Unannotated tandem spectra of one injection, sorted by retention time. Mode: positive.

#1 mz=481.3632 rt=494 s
118.0947; 123
136.1025; 159
139.0719; 64
223.0620; 114
230.1234; 84
237.0963; 99
239.2339; 86
332.1800; 91
337.2497; 79
360.3002; 97
381.2446; 94
479.2775; 60
479.3518; 144
479.5308; 70
481.3649; 999

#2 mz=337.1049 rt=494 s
209.2211; 72
236.8856; 91
300.2668; 117
337.1036; 999

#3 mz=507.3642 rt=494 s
121.1031; 67
153.0630; 76
285.2373; 65
303.8273; 56
463.2756; 60
504.3646; 47
505.3198; 32
505.3695; 126
505.4644; 45
507.3644; 999

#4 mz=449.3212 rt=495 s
109.0265; 677
155.1984; 113
219.0649; 959
235.1259; 620
236.0301; 596
239.1969; 999
243.8495; 765
275.1606; 709
281.0984; 185
286.8969; 540
313.3072; 516
327.4038; 862
384.7802; 371
417.2776; 717
447.2892; 395

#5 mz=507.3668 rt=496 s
80.9439; 48
152.8965; 63
279.9089; 31
313.2723; 47
355.2674; 37
372.2600; 55
387.2344; 67
436.7519; 40
437.7488; 24
438.7831; 42
442.8042; 56
467.4919; 15
471.7977; 48
473.0698; 40
504.3574; 72
504.4640; 25
505.1506; 17
505.2449; 22
505.3231; 67
505.3594; 88
505.4976; 51
507.3661; 999

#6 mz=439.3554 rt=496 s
111.0779; 121
132.9917; 113
149.0983; 96
160.0625; 116
177.1150; 151
287.2372; 118
301.2179; 129
315.2289; 93
382.7497; 105
383.1582; 68
406.6939; 103
419.3751; 55
437.2428; 102
437.4616; 68
439.3555; 999

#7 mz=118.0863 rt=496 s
118.0860; 999

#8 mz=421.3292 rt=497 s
118.9724; 903
157.9741; 582
165.1253; 217
175.1128; 999
184.9668; 556
216.9274; 799
232.1767; 617
249.0456; 617
267.0478; 460
325.2729; 521
351.0745; 513
359.2049; 539
384.3429; 443
401.3289; 200
419.3944; 521

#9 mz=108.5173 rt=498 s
98.0146; 669
100.5181; 999

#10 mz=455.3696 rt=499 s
181.1170; 32
244.2020; 50
260.2555; 44
271.0336; 62
281.0088; 50
301.1374; 60
313.0847; 58
321.2398; 57
333.2524; 50
346.3230; 29
403.2021; 34
437.8241; 51
455.3716; 999

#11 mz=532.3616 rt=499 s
82.9482; 157
115.0745; 204
149.1061; 189
166.0883; 49
200.1993; 121
276.1524; 166
284.1798; 42
285.2809; 72
313.3034; 138
362.9502; 42
379.3863; 130
410.2473; 234
415.3641; 136
455.3721; 453
456.3744; 187
462.8286; 187
482.2453; 185
483.3235; 164
491.2671; 136
513.3990; 132
518.0858; 291
518.9955; 179
521.3703; 202
526.7946; 85
530.3638; 155
530.3982; 89
532.3552; 999

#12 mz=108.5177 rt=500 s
108.0542; 999
108.0843; 999
108.5157; 216

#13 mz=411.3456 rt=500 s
112.0819; 20
189.0270; 37
199.1118; 6
303.7483; 13
308.1505; 25
351.2502; 23
390.1320; 17
395.3264; 5
395.3731; 21
409.2921; 27
409.3320; 16
409.3575; 29
411.3455; 999

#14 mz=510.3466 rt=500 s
121.0630; 747
133.0840; 795
139.1535; 844
148.9540; 650
156.1806; 339
191.1957; 737
221.1363; 592
229.1456; 640
262.1877; 815
306.2453; 824
326.8333; 621
340.3338; 388
342.7609; 475
347.1771; 291
353.3111; 475
385.2592; 727
387.1935; 999
403.2902; 359
443.2034; 834
448.3138; 679
453.3723; 378
498.9995; 815
507.4284; 718
508.4117; 582
508.5405; 524

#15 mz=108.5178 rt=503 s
99.5092; 999

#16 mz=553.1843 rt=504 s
115.9645; 664
127.0769; 357
166.1034; 352
192.1117; 308
229.9376; 330
299.9237; 468
321.0066; 272
326.8771; 437
362.3518; 428
371.0911; 366
394.2634; 294
413.2698; 999
429.2338; 245
437.3506; 343
439.3116; 272
469.4131; 361
507.2378; 250
527.9971; 490
529.9987; 375
531.2368; 312
533.4293; 428
535.4534; 972
537.0018; 740
537.4940; 299
550.6195; 500
551.3804; 419
551.4169; 290
551.4942; 348

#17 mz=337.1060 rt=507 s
100.0734; 66
207.2150; 39
208.9109; 102
296.2832; 156
308.8997; 66
335.2279; 100
337.1018; 999

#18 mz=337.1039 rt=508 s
113.0957; 186
169.1549; 166
219.0195; 169
297.3273; 160
306.8647; 171
321.3136; 284
321.8229; 70
335.1858; 66
337.1053; 999

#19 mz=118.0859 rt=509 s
118.0892; 999

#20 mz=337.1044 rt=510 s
97.1157; 63
101.0701; 47
147.1158; 76
178.1698; 74
253.1961; 110
289.1420; 73
293.9308; 20
322.1390; 71
337.1057; 999

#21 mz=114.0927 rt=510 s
112.0733; 156
114.0911; 999

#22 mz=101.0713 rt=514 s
100.1142; 192
101.0715; 999

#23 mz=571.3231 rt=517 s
115.9639; 48
213.1123; 55
225.1432; 77
264.2708; 58
304.9893; 70
315.1513; 90
343.2205; 48
357.9827; 17
358.0253; 27
374.3322; 23
431.3327; 93
451.3730; 438
452.3823; 127
464.9853; 26
514.4055; 68
523.9654; 55
525.3536; 28
537.9924; 62
548.5062; 97
552.5267; 55
553.4433; 37
554.5010; 69
569.4059; 97
569.5803; 46
571.3266; 999

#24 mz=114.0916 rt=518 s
113.0736; 129
114.0507; 171
114.0674; 269
114.0926; 999
114.1337; 98

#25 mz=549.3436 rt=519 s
113.1325; 58
166.9428; 85
190.9018; 41
221.1339; 60
263.2381; 45
281.3006; 44
282.2802; 91
283.2629; 65
305.1320; 77
319.3362; 36
402.7614; 30
422.1036; 31
452.3831; 129
469.3865; 999
469.4634; 30
470.3838; 184
470.4305; 80
471.4034; 38
508.2188; 45
521.2548; 74
527.9889; 40
536.9908; 48
537.5013; 81
537.9754; 40
538.0174; 50
538.4854; 56
539.9966; 55
547.4128; 33

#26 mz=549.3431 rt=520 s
133.0869; 38
145.0867; 41
214.0164; 30
279.2260; 32
295.2255; 20
296.2557; 38
324.9907; 29
326.8333; 27
469.3888; 999
470.3249; 50
470.3914; 329
471.3893; 69
471.9890; 47
482.7340; 37
489.3265; 34
501.9411; 45
525.9572; 45
529.0067; 46
537.0017; 107
537.5168; 83
538.0045; 28
539.4997; 57
546.3730; 31
547.3448; 32
547.5115; 34
549.3510; 73

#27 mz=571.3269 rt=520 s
158.9645; 101
184.1668; 100
187.1461; 83
191.0628; 74
283.0687; 64
291.1583; 110
315.6871; 41
317.1749; 97
324.8450; 133
334.2193; 79
345.7569; 60
358.9886; 105
391.3430; 83
397.2230; 130
403.7494; 66
423.3641; 103
432.6677; 135
451.3706; 313
452.3836; 200
453.2337; 57
453.9419; 112
516.2458; 46
540.5165; 104
540.5938; 87
553.4816; 96
568.5577; 117
569.3804; 105
571.3285; 999

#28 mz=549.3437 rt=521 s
139.0491; 97
177.9755; 73
186.9505; 52
190.9021; 169
211.0216; 70
217.0529; 67
282.2715; 73
296.2563; 68
348.7047; 104
367.2690; 75
373.1065; 55
393.3326; 69
407.1978; 74
433.9435; 64
469.3869; 999
470.3907; 726
471.3867; 103
504.7039; 50
506.3360; 62
527.9767; 75
529.0071; 110
537.5077; 94
538.0039; 96
538.9975; 63
539.5173; 58
546.4549; 61
546.9971; 90
547.4083; 115

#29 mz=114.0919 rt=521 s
96.0441; 39
114.0904; 999

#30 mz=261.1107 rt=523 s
111.9198; 116
215.8917; 202
259.1130; 152
259.1398; 45
261.1104; 999

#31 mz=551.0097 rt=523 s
115.9633; 232
133.9767; 301
147.1263; 167
170.9402; 237
184.8911; 180
190.9080; 461
217.1241; 224
223.0610; 185
250.1967; 175
282.2825; 183
290.8265; 162
297.2717; 175
342.7685; 196
371.3419; 165
384.8318; 190
384.9580; 258
385.8339; 188
391.2493; 221
419.2109; 188
469.3794; 999
470.4081; 165
475.9839; 201
528.0114; 203
528.5048; 175
534.7725; 193
536.9870; 407
539.4983; 332
549.4178; 350

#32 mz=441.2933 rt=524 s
83.1084; 417
183.0996; 286
184.8850; 162
202.9050; 282
253.0478; 452
352.6772; 342
418.0013; 169
423.3651; 240
424.3344; 226
436.9240; 148
439.3288; 342
441.2952; 999

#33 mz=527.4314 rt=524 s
104.9591; 41
184.8894; 31
190.9009; 48
191.9034; 45
192.9038; 47
208.9130; 27
242.8502; 23
255.1583; 28
256.9552; 27
283.0351; 35
327.2305; 14
357.1422; 16
407.1398; 26
482.3853; 22
494.4305; 29
506.8379; 26
507.4769; 23
524.5426; 20
525.2474; 16
525.3511; 25
525.4057; 13
527.4294; 999

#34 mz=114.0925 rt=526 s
114.0910; 999
114.1152; 149

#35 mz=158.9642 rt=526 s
117.9633; 999

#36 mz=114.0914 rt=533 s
114.0658; 125
114.0927; 999

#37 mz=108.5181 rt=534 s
108.5151; 999

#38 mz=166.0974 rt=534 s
124.0822; 320
166.0977; 999

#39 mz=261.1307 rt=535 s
90.9745; 999
243.8824; 812

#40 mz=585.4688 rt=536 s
227.2000; 31
229.0485; 55
233.1740; 49
252.2658; 52
292.2192; 68
312.0676; 26
347.2214; 46
356.0219; 110
400.2031; 44
507.2677; 42
519.1211; 42
532.2534; 36
538.7013; 51
544.2090; 33
583.3977; 40
583.4559; 86
583.5010; 41
585.4708; 999

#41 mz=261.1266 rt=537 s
155.1066; 988
184.0899; 663
237.8893; 629
244.0987; 685
255.8970; 999

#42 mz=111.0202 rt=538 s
108.5200; 999

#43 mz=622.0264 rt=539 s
122.0840; 190
127.0644; 182
151.0946; 144
157.1183; 163
158.1295; 141
209.9673; 186
223.9336; 163
226.9744; 192
227.9586; 245
248.9545; 129
282.8407; 137
284.8103; 180
285.1524; 156
285.9500; 167
290.9247; 158
322.2216; 127
392.9774; 158
413.9912; 175
414.9608; 135
429.2972; 156
452.7159; 171
511.5032; 146
538.3603; 158
558.0252; 144
601.4832; 177
602.5110; 131
606.5407; 139
622.0259; 999

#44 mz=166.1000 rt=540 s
107.0625; 611
124.0818; 313
125.0826; 164
137.1036; 137
149.0908; 178
166.1005; 999

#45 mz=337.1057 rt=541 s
97.0998; 114
163.1471; 100
209.1313; 88
296.3345; 116
302.2148; 125
319.2810; 82
321.1971; 132
337.1045; 999

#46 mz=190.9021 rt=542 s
134.0720; 355
163.0594; 477
163.1045; 695
165.9870; 391
190.8992; 999

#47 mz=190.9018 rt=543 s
133.9313; 349
148.0844; 804
161.0726; 512
164.9215; 828
165.1106; 999
172.2080; 203

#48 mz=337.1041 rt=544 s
141.1252; 118
213.0163; 153
215.0169; 74
317.2012; 27
319.2824; 137
319.8917; 81
335.1866; 189
335.2280; 95
337.1057; 999

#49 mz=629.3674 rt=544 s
97.0983; 52
117.0923; 71
133.0918; 84
167.1000; 108
169.1978; 49
208.9072; 46
280.2697; 73
298.8890; 76
337.4009; 64
337.8090; 76
356.0741; 65
368.2667; 54
371.0972; 69
375.2760; 47
425.3074; 74
451.3847; 83
460.1713; 47
463.2015; 77
503.1419; 79
509.4166; 254
510.4247; 138
534.2648; 63
538.5475; 57
547.4214; 72
571.3317; 77
627.4468; 54
627.5125; 76
629.3632; 999

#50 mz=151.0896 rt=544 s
107.0872; 976
110.0740; 670
133.9820; 988
134.0674; 999

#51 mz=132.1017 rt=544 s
86.0940; 999
100.9597; 844
111.0702; 223
117.9570; 592

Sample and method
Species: Homo sapiens
Acquired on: maXis
This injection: method: C18 reverse phase, ESI positive, maXis; clinical group: healthy; extract: ethanol-water 1:1; material: facial skin swab
Project: Shiseido skin samples
